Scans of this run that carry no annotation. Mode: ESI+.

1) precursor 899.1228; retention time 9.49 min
(87.0448, 17.0) | (226.9502, 62.0) | (430.9127, 14.7) | (841.9206, 13.4) | (842.5877, 12.1) | (856.0911, 10.9) | (878.5888, 64.8) | (879.0961, 100.0) | (879.5972, 26.2) | (880.1105, 10.0) | (880.2797, 15.0) | (895.6251, 18.9) | (897.5633, 13.0) | (899.1225, 57.5)

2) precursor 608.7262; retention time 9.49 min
(226.1283, 6.8) | (226.9532, 8.6) | (252.8727, 4.7) | (335.9630, 5.8) | (337.0190, 4.4) | (355.0819, 4.7) | (386.1956, 5.4) | (404.9166, 6.4) | (506.1684, 4.5) | (533.3470, 4.7) | (582.3464, 5.8) | (605.3816, 9.6) | (605.4156, 13.8) | (608.7308, 100.0)

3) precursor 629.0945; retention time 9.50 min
(99.0812, 0.8) | (117.0903, 1.5) | (175.1324, 0.7) | (186.1256, 1.1) | (226.9526, 4.0) | (233.1760, 0.9) | (244.1624, 0.7) | (247.8306, 0.9) | (273.1905, 1.3) | (505.3306, 0.8) | (621.4198, 1.4) | (625.5109, 0.8) | (627.1046, 1.1) | (629.0952, 100.0)

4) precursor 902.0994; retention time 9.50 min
(87.0436, 2.4) | (226.9503, 8.4) | (878.6006, 11.0) | (879.0953, 8.3) | (879.6048, 7.2) | (880.1125, 2.2) | (880.6134, 4.6) | (880.9440, 3.6) | (881.2676, 1.7) | (898.9340, 2.4) | (899.1216, 9.6) | (899.6165, 6.0) | (900.1205, 4.5) | (902.0997, 100.0)

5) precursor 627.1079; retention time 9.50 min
(81.0309, 46.3) | (90.9757, 55.6) | (99.0765, 40.7) | (117.0923, 58.0) | (158.9608, 100.0) | (186.1279, 42.0) | (215.1438, 64.8) | (226.9488, 83.9) | (267.1803, 61.7) | (273.1874, 58.0) | (402.9472, 38.9) | (447.2899, 38.3) | (563.3834, 47.5) | (621.4273, 62.4)

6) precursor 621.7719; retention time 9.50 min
(117.0891, 16.6) | (186.1221, 17.4) | (214.1333, 18.1) | (226.9486, 18.5) | (267.1742, 21.1) | (389.2446, 20.0) | (447.2949, 19.4) | (496.3230, 17.2) | (573.3557, 17.6) | (618.7465, 100.0) | (619.0853, 54.4) | (619.3655, 92.5) | (619.4268, 40.4) | (619.7534, 29.0)

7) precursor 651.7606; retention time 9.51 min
(90.9768, 6.2) | (158.9631, 13.1) | (226.9490, 17.1) | (337.1045, 74.0) | (338.1118, 9.8) | (447.9011, 6.9) | (628.0873, 8.7) | (628.4109, 9.6) | (628.7604, 100.0) | (629.0936, 60.2) | (629.4302, 53.7) | (629.7690, 24.8) | (648.4394, 15.3) | (649.4485, 10.9)

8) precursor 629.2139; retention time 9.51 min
(117.1136, 0.9) | (175.1669, 0.9) | (215.1875, 1.0) | (226.9968, 2.5) | (247.8762, 0.8) | (267.2306, 0.8) | (273.2358, 0.6) | (325.2801, 0.6) | (389.3271, 1.4) | (438.3711, 1.1) | (505.4282, 0.8) | (621.5288, 0.9) | (627.5301, 1.0) | (629.2166, 100.0)

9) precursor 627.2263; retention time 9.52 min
(81.0467, 74.2) | (90.9937, 73.6) | (117.1113, 100.0) | (215.1882, 56.0) | (226.9959, 76.1) | (228.8636, 64.8) | (267.2227, 48.4) | (313.2563, 54.7) | (389.3239, 67.3) | (447.3802, 54.1) | (554.4716, 46.5) | (596.3111, 47.2) | (621.5390, 66.7) | (625.6111, 56.6)

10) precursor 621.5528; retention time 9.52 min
(81.0460, 30.3) | (216.9618, 34.5) | (247.8774, 48.7) | (267.2328, 29.0) | (273.2393, 37.8) | (409.3405, 24.7) | (409.8464, 29.3) | (496.4156, 30.9) | (563.4796, 23.4) | (618.8628, 100.0) | (619.1987, 90.1) | (619.4842, 98.3) | (619.5453, 46.4) | (619.8814, 27.3)

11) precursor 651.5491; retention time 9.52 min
(226.9975, 10.3) | (243.9872, 7.1) | (337.1657, 49.9) | (338.1696, 18.7) | (515.9891, 7.4) | (628.8804, 92.5) | (629.2211, 100.0) | (629.5515, 66.8) | (629.8809, 28.1) | (630.5457, 8.3) | (637.0660, 7.1) | (648.2320, 8.6) | (648.5507, 8.1) | (649.5402, 7.5)

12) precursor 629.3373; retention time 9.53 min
(117.1340, 0.8) | (159.0246, 0.6) | (186.1957, 1.1) | (215.2275, 0.8) | (227.0376, 2.4) | (233.2615, 0.7) | (244.2574, 0.8) | (247.9260, 0.7) | (447.4616, 1.0) | (505.5269, 0.6) | (621.6557, 0.7) | (626.1400, 0.6) | (627.7645, 0.6) | (629.3380, 100.0)

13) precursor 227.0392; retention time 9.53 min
(91.0114, 100.0) | (92.0115, 3.1) | (127.1590, 1.7) | (140.0369, 1.8) | (144.1577, 2.0) | (158.9824, 1.8) | (159.0246, 33.4) | (159.0687, 1.5) | (160.0170, 1.7) | (184.0922, 1.7) | (189.1708, 1.1)

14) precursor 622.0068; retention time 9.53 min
(227.0394, 29.4) | (247.9254, 23.3) | (267.2790, 22.3) | (273.2941, 30.8) | (284.9279, 21.8) | (305.9885, 24.1) | (467.4915, 24.1) | (467.9890, 24.4) | (488.9672, 28.1) | (618.6428, 40.1) | (618.9825, 76.9) | (619.3243, 38.2) | (619.6399, 100.0) | (619.9929, 22.5)

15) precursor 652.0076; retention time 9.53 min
(227.0376, 13.0) | (337.2327, 84.8) | (338.2359, 16.3) | (339.2411, 9.3) | (628.3351, 11.3) | (628.6586, 16.5) | (629.0007, 92.0) | (629.3378, 100.0) | (629.6724, 84.4) | (630.0099, 51.8) | (630.3292, 14.1) | (648.6841, 11.6) | (649.0140, 8.0) | (649.6917, 19.3)

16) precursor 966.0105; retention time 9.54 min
(159.0275, 4.3) | (227.0402, 17.7) | (423.0386, 4.0) | (635.1138, 3.9) | (930.9944, 7.1) | (931.4949, 4.6) | (932.0084, 72.2) | (932.4055, 5.1) | (932.5074, 100.0) | (933.0067, 64.2) | (933.4233, 7.0) | (933.5076, 13.3) | (961.5053, 5.7) | (962.4948, 4.7)

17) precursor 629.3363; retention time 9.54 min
(81.0609, 1.0) | (159.0242, 0.7) | (175.1976, 0.8) | (215.2246, 0.6) | (227.0383, 1.4) | (247.9261, 1.6) | (305.9898, 1.1) | (438.4572, 0.6) | (447.4588, 0.7) | (505.5288, 0.6) | (563.5913, 0.8) | (621.6604, 0.6) | (622.6659, 0.6) | (629.3372, 100.0)

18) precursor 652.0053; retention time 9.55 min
(227.0333, 11.4) | (337.2338, 68.8) | (338.2331, 5.6) | (339.2388, 5.3) | (628.3311, 13.8) | (628.6557, 6.5) | (629.0000, 100.0) | (629.3388, 94.4) | (629.5804, 5.3) | (629.6702, 60.2) | (630.0085, 34.0) | (630.3414, 10.9) | (648.6926, 11.7) | (649.6905, 6.1)

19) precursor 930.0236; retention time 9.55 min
(227.0382, 41.7) | (302.3220, 20.9) | (389.4014, 20.3) | (503.5134, 17.1) | (505.5263, 34.2) | (563.5942, 22.0) | (621.6571, 17.3) | (677.6898, 15.7) | (679.7178, 36.6) | (795.8495, 31.7) | (880.6042, 21.4) | (880.9491, 17.9) | (881.3218, 27.1) | (930.0240, 100.0)

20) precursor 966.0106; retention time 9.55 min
(159.0253, 5.7) | (227.0389, 21.7) | (244.0328, 4.7) | (337.2288, 7.1) | (363.0602, 6.5) | (421.0515, 5.4) | (431.0792, 5.9) | (932.0049, 86.8) | (932.5042, 100.0) | (933.0121, 50.1) | (933.5141, 22.0) | (934.0038, 7.1) | (939.3360, 7.1) | (962.0580, 6.8)

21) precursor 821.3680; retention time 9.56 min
(91.0099, 6.8) | (159.0233, 7.1) | (227.0361, 18.3) | (421.0436, 7.0) | (763.7918, 5.3) | (797.8610, 9.9) | (798.1429, 5.3) | (798.3607, 9.9) | (817.8631, 6.3) | (818.0093, 5.9) | (818.3666, 5.5) | (818.9006, 11.6) | (819.3712, 6.6) | (821.3694, 100.0)

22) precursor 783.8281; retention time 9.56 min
(87.0783, 16.9) | (159.0228, 11.2) | (227.0374, 11.4) | (363.0732, 11.9) | (764.4812, 12.3) | (764.8184, 13.7) | (765.1420, 13.3) | (765.4962, 12.1) | (779.8654, 11.7) | (780.8337, 21.9) | (781.4851, 13.3) | (781.8345, 12.8) | (782.1717, 31.1) | (783.8264, 100.0)

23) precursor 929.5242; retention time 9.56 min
(87.0767, 23.0) | (117.1367, 35.0) | (227.0374, 91.6) | (331.3323, 22.3) | (389.4004, 24.1) | (505.5314, 30.3) | (563.5968, 30.3) | (621.6523, 54.8) | (679.7239, 32.1) | (795.8479, 39.8) | (853.9052, 28.8) | (902.4390, 32.5) | (909.9673, 22.6) | (929.5128, 100.0)

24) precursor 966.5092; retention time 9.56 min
(159.0263, 4.4) | (227.0361, 27.4) | (337.2267, 5.1) | (353.0315, 8.9) | (363.0620, 5.6) | (421.0505, 6.4) | (931.4854, 6.4) | (931.9998, 85.0) | (932.5070, 100.0) | (933.0093, 79.0) | (933.5147, 19.9) | (934.5034, 5.4) | (962.0317, 9.1) | (966.5043, 4.5)

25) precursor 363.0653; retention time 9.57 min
(91.0112, 71.9) | (108.0121, 4.1) | (159.0242, 67.0) | (207.0464, 3.5) | (209.1317, 5.3) | (226.9974, 3.3) | (227.0387, 100.0) | (228.0147, 2.7) | (228.0438, 10.1) | (259.1773, 3.5) | (271.0389, 2.7) | (321.1000, 2.9) | (335.3211, 2.9) | (361.2811, 7.1)

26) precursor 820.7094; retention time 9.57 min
(157.1526, 6.9) | (158.9936, 5.1) | (226.9948, 14.8) | (430.9915, 4.4) | (629.5607, 5.0) | (786.1749, 5.8) | (797.7011, 6.9) | (798.7154, 4.9) | (816.7321, 6.5) | (818.2297, 15.8) | (818.7343, 15.3) | (818.8739, 4.0) | (818.9740, 5.9) | (820.7132, 100.0)

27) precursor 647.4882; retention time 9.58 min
(90.9943, 12.8) | (243.9889, 11.6) | (337.1228, 23.3) | (337.1709, 57.3) | (338.1701, 19.1) | (413.0025, 13.4) | (556.3251, 12.8) | (589.1963, 11.3) | (628.8801, 100.0) | (629.2144, 57.3) | (629.5468, 31.6) | (629.8798, 18.2) | (645.6160, 12.8) | (647.4857, 74.0)

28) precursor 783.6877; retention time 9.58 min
(87.0616, 7.1) | (184.9235, 5.3) | (226.9920, 9.7) | (447.9906, 4.8) | (641.5644, 5.7) | (699.0755, 5.3) | (764.3287, 8.6) | (767.6875, 6.2) | (779.6832, 11.3) | (779.9991, 5.0) | (781.3568, 9.9) | (781.6915, 9.4) | (782.0361, 6.7) | (783.6853, 100.0)

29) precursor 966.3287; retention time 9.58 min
(158.9934, 10.3) | (226.9945, 37.8) | (337.1718, 7.7) | (362.9912, 12.4) | (430.9919, 15.3) | (930.7767, 7.8) | (931.3085, 7.3) | (931.8211, 100.0) | (932.3271, 91.5) | (932.8283, 44.3) | (933.3245, 28.7) | (933.8323, 8.9) | (961.8478, 12.7) | (962.8412, 12.5)

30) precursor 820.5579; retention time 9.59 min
(157.1213, 4.2) | (158.9684, 5.7) | (226.9537, 19.1) | (284.9845, 3.9) | (533.4290, 4.0) | (769.0308, 3.9) | (797.5462, 5.7) | (798.0540, 10.7) | (798.5685, 4.2) | (818.0808, 7.0) | (818.5769, 9.2) | (818.7029, 5.3) | (818.8741, 5.1) | (820.5571, 100.0)

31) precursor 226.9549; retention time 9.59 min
(90.9767, 100.0) | (91.9788, 1.8) | (93.0268, 2.2) | (108.9851, 5.0) | (144.0996, 1.1) | (158.9633, 34.6) | (159.9672, 4.2) | (184.0271, 1.6) | (184.2080, 4.5) | (209.1081, 2.5) | (226.9541, 1.6)

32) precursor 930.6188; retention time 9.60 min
(81.0320, 3.5) | (87.0442, 3.2) | (226.9523, 8.8) | (621.4190, 4.6) | (679.4610, 4.4) | (737.5093, 4.4) | (854.5867, 3.2) | (907.6282, 10.5) | (908.1202, 13.9) | (908.6196, 7.9) | (911.6223, 3.1) | (928.1505, 7.3) | (928.6442, 10.0) | (930.6221, 100.0)

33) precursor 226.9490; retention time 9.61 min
(79.0565, 2.6) | (90.9770, 100.0) | (91.9797, 3.1) | (97.1018, 2.5) | (130.0802, 3.0) | (144.1028, 5.4) | (158.9634, 62.8) | (176.9852, 2.7) | (182.8837, 2.4) | (184.1763, 3.9) | (184.2103, 2.3) | (184.9819, 1.9)

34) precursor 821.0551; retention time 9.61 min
(158.9677, 5.2) | (226.9521, 14.7) | (243.9373, 4.4) | (769.0604, 4.8) | (786.0292, 8.8) | (797.5525, 4.1) | (798.0473, 8.7) | (798.0859, 6.3) | (798.5587, 7.4) | (800.0461, 4.3) | (817.5598, 4.0) | (818.0884, 6.0) | (818.5895, 5.6) | (821.0571, 100.0)

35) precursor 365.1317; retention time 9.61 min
(90.9767, 12.0) | (105.0194, 0.9) | (158.9652, 14.2) | (159.9726, 0.9) | (161.0502, 1.4) | (184.8873, 0.9) | (226.8617, 1.0) | (226.9505, 17.7) | (227.0220, 0.9) | (228.9567, 1.2) | (252.8741, 1.7) | (305.1659, 1.0) | (363.2535, 2.2) | (365.1363, 100.0)

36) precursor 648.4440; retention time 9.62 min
(158.9689, 4.2) | (226.9525, 9.1) | (252.8741, 3.1) | (337.1061, 34.8) | (514.8027, 2.9) | (628.0969, 3.5) | (628.7571, 17.0) | (629.0913, 31.6) | (629.4241, 18.4) | (629.7611, 10.9) | (646.4280, 14.2) | (646.7712, 9.2) | (646.9197, 11.0) | (648.4453, 100.0)

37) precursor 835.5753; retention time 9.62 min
(158.9653, 15.9) | (197.1078, 4.8) | (215.1444, 7.0) | (226.9498, 36.4) | (362.9234, 13.9) | (430.9127, 13.1) | (498.9069, 10.0) | (566.8848, 10.5) | (702.8691, 5.0) | (782.8370, 6.3) | (783.5487, 6.0) | (833.1033, 10.9) | (833.6049, 6.0) | (835.5784, 100.0)

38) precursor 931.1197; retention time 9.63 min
(87.0443, 2.0) | (158.9664, 1.6) | (226.9506, 5.6) | (430.9100, 1.6) | (878.5877, 1.3) | (884.6016, 1.7) | (907.6173, 3.8) | (908.1082, 7.9) | (908.6303, 3.0) | (909.1286, 2.5) | (928.1404, 4.9) | (928.6476, 10.3) | (929.1481, 6.9) | (931.1198, 100.0)

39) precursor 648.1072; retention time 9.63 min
(99.0820, 4.1) | (186.1239, 6.6) | (226.9494, 7.8) | (243.9402, 5.7) | (337.1039, 26.4) | (338.1034, 5.5) | (362.9249, 4.3) | (583.3712, 5.7) | (628.0732, 4.4) | (628.7628, 10.6) | (629.0997, 12.9) | (629.4337, 17.3) | (646.4222, 12.6) | (648.1083, 100.0)

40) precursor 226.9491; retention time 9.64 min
(90.9766, 100.0) | (91.9778, 1.5) | (95.0824, 1.6) | (107.9706, 2.7) | (140.0774, 3.0) | (144.0980, 1.9) | (158.9294, 1.8) | (158.9629, 34.2) | (159.9679, 1.4) | (184.2034, 6.9)

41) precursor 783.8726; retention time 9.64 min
(87.0425, 6.1) | (90.9760, 5.0) | (226.9518, 14.4) | (227.9590, 3.9) | (763.5154, 4.1) | (780.5252, 5.7) | (780.5551, 4.3) | (781.2124, 7.7) | (781.5303, 5.9) | (781.8824, 8.5) | (782.2045, 7.0) | (782.2731, 4.0) | (782.3255, 4.1) | (783.8723, 100.0)

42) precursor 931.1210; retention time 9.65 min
(87.0443, 2.9) | (216.9246, 1.1) | (226.9500, 3.4) | (362.9258, 1.5) | (902.1003, 1.1) | (907.6122, 6.5) | (908.1208, 6.9) | (908.6254, 3.5) | (909.1263, 1.5) | (909.6196, 1.5) | (928.1493, 6.1) | (928.6439, 7.7) | (929.1475, 6.3) | (931.1206, 100.0)

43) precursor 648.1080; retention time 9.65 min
(81.0321, 2.4) | (226.9506, 5.5) | (243.9409, 2.4) | (244.1658, 2.7) | (337.1048, 18.2) | (338.1097, 2.9) | (389.2513, 2.4) | (628.0782, 5.1) | (628.7587, 10.5) | (629.1022, 5.5) | (629.4257, 5.5) | (640.4235, 3.6) | (646.4368, 7.6) | (648.1061, 100.0)

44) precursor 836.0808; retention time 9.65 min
(90.9747, 9.1) | (158.9622, 15.9) | (226.9501, 50.2) | (227.9557, 5.2) | (294.9371, 4.9) | (362.9210, 9.1) | (402.9591, 5.7) | (430.9141, 17.5) | (496.3362, 6.2) | (498.8998, 12.4) | (566.8916, 10.9) | (783.8762, 10.1) | (784.2026, 7.2) | (836.0826, 100.0)

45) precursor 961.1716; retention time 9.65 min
(226.9489, 23.5) | (294.9447, 5.8) | (930.6177, 38.1) | (931.1143, 25.7) | (931.6298, 33.2) | (932.1487, 20.2) | (932.6326, 4.9) | (957.6547, 8.0) | (957.9973, 13.6) | (958.1839, 7.0) | (958.6582, 8.4) | (958.7120, 5.5) | (959.6551, 29.9) | (961.1681, 100.0)

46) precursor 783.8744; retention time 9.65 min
(87.0446, 4.9) | (90.9776, 3.9) | (158.9633, 9.0) | (226.9485, 15.6) | (415.2316, 3.7) | (651.8682, 4.1) | (763.5137, 3.7) | (765.1970, 4.5) | (780.5215, 5.9) | (781.5362, 6.9) | (781.8708, 5.6) | (782.2123, 8.2) | (782.3402, 5.5) | (783.8754, 100.0)

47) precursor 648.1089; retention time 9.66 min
(90.9759, 1.8) | (186.1210, 2.3) | (226.9493, 1.9) | (247.8286, 4.3) | (337.1054, 14.0) | (438.2899, 1.5) | (628.0720, 2.4) | (628.4094, 2.0) | (628.7651, 3.6) | (629.0879, 4.0) | (629.4260, 2.1) | (644.4437, 1.8) | (646.4351, 3.4) | (648.1074, 100.0)

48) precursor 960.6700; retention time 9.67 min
(158.9632, 2.6) | (226.9517, 8.7) | (337.1007, 2.4) | (556.7693, 2.9) | (930.6216, 16.1) | (931.1209, 12.1) | (931.6215, 14.7) | (932.1539, 5.1) | (932.6484, 4.5) | (957.6641, 6.0) | (958.0036, 2.6) | (958.1732, 6.7) | (958.7073, 4.5) | (960.6658, 100.0)

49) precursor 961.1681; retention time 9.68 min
(226.9508, 10.1) | (505.3375, 2.0) | (930.6206, 13.6) | (931.1189, 17.6) | (931.6504, 6.1) | (932.1277, 3.8) | (932.6473, 3.1) | (958.0026, 4.0) | (958.1962, 3.6) | (958.6807, 4.9) | (959.1660, 2.4) | (959.2090, 3.2) | (959.6595, 19.3) | (961.1688, 100.0)

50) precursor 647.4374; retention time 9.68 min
(158.9611, 5.9) | (186.1225, 5.3) | (226.9496, 11.4) | (244.1660, 8.3) | (306.2079, 7.1) | (337.1039, 17.4) | (338.1086, 7.2) | (389.2507, 13.3) | (447.2942, 4.8) | (563.3655, 5.4) | (628.4070, 7.7) | (628.7540, 6.4) | (629.1001, 9.6) | (647.4359, 100.0)

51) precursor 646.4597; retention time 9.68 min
(90.9826, 25.8) | (117.0904, 37.9) | (206.1483, 28.6) | (226.9467, 57.7) | (267.1804, 60.4) | (273.1700, 31.9) | (337.1091, 100.0) | (389.2470, 24.2) | (525.3533, 22.5) | (603.4066, 34.6) | (619.7242, 23.1) | (621.4114, 23.1) | (643.7701, 22.0) | (644.4201, 20.9)

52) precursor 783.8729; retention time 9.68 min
(200.9562, 4.2) | (226.9498, 9.7) | (243.9376, 4.3) | (331.2155, 4.1) | (362.9269, 4.0) | (429.2870, 4.9) | (430.9068, 5.3) | (748.3278, 4.3) | (780.5217, 8.2) | (781.5596, 4.7) | (781.8758, 4.2) | (782.2138, 11.1) | (782.3051, 4.3) | (783.8700, 100.0)

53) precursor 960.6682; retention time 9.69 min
(90.9775, 2.0) | (158.9618, 2.0) | (226.9492, 6.5) | (930.6171, 9.2) | (931.1186, 6.6) | (931.6212, 4.5) | (932.1332, 2.2) | (957.1614, 1.3) | (957.6705, 1.9) | (957.9859, 1.6) | (958.1893, 4.2) | (958.3214, 1.7) | (958.6937, 3.1) | (960.6667, 100.0)

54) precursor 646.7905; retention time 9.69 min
(184.8857, 32.1) | (215.1379, 45.9) | (226.9483, 66.0) | (267.1784, 30.2) | (273.1681, 33.3) | (273.1889, 39.6) | (302.2135, 37.7) | (305.8670, 39.0) | (337.1030, 100.0) | (389.2449, 34.6) | (437.7893, 31.4) | (465.3066, 31.4) | (487.3297, 34.0) | (597.2969, 31.4)

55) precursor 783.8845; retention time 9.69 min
(90.9773, 28.3) | (158.9661, 22.6) | (226.9516, 100.0) | (389.2470, 28.3) | (498.8958, 19.5) | (515.8920, 21.2) | (779.5099, 23.0) | (780.5137, 33.6) | (781.2134, 25.7) | (781.3965, 22.1) | (781.5249, 49.5) | (781.5981, 24.8) | (781.8834, 50.0) | (782.2244, 33.2)

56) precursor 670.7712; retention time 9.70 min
(158.9667, 15.6) | (226.9512, 26.3) | (270.9765, 6.6) | (362.9293, 8.9) | (537.1797, 6.7) | (647.4355, 10.9) | (647.7419, 6.0) | (647.7625, 8.6) | (648.1047, 78.2) | (648.4409, 100.0) | (648.7780, 78.8) | (649.1040, 11.3) | (667.4517, 7.5) | (667.7838, 6.9)

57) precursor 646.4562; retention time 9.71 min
(81.0310, 29.9) | (117.0896, 28.1) | (175.1325, 26.4) | (186.1216, 30.4) | (226.9493, 54.5) | (247.8312, 100.0) | (273.1833, 39.7) | (286.8585, 39.3) | (337.1057, 70.6) | (371.2455, 32.2) | (380.2463, 26.8) | (387.2391, 25.5) | (495.8318, 26.4) | (505.3387, 43.8)

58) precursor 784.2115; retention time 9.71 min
(101.0956, 47.2) | (117.0881, 69.1) | (226.9515, 100.0) | (271.1580, 66.7) | (379.9146, 43.1) | (447.9048, 67.5) | (619.3886, 46.4) | (754.0184, 58.5) | (767.8452, 47.2) | (780.5264, 46.4) | (781.5344, 53.7) | (781.8774, 72.4) | (782.2187, 92.7) | (782.5585, 41.5)

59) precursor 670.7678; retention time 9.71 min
(158.9668, 7.9) | (226.9518, 9.3) | (533.9592, 5.9) | (647.7591, 10.7) | (648.1082, 100.0) | (648.2639, 6.9) | (648.4424, 97.5) | (648.7748, 65.9) | (649.1197, 18.2) | (649.4583, 12.7) | (649.7774, 5.8) | (667.4620, 5.8) | (668.4337, 6.5) | (669.1210, 6.3)

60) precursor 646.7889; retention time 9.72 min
(117.0892, 40.3) | (186.1206, 46.6) | (215.1522, 38.6) | (247.8310, 83.0) | (267.1825, 56.2) | (325.2230, 60.2) | (337.1097, 100.0) | (379.2404, 52.3) | (380.9941, 46.6) | (389.2505, 63.1) | (447.2849, 39.2) | (496.3295, 56.8) | (503.3140, 52.8) | (621.4051, 55.7)

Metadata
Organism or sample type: Homo sapiens
Instrument: maXis
Sample: material: feces
Project: Danone fermentation study
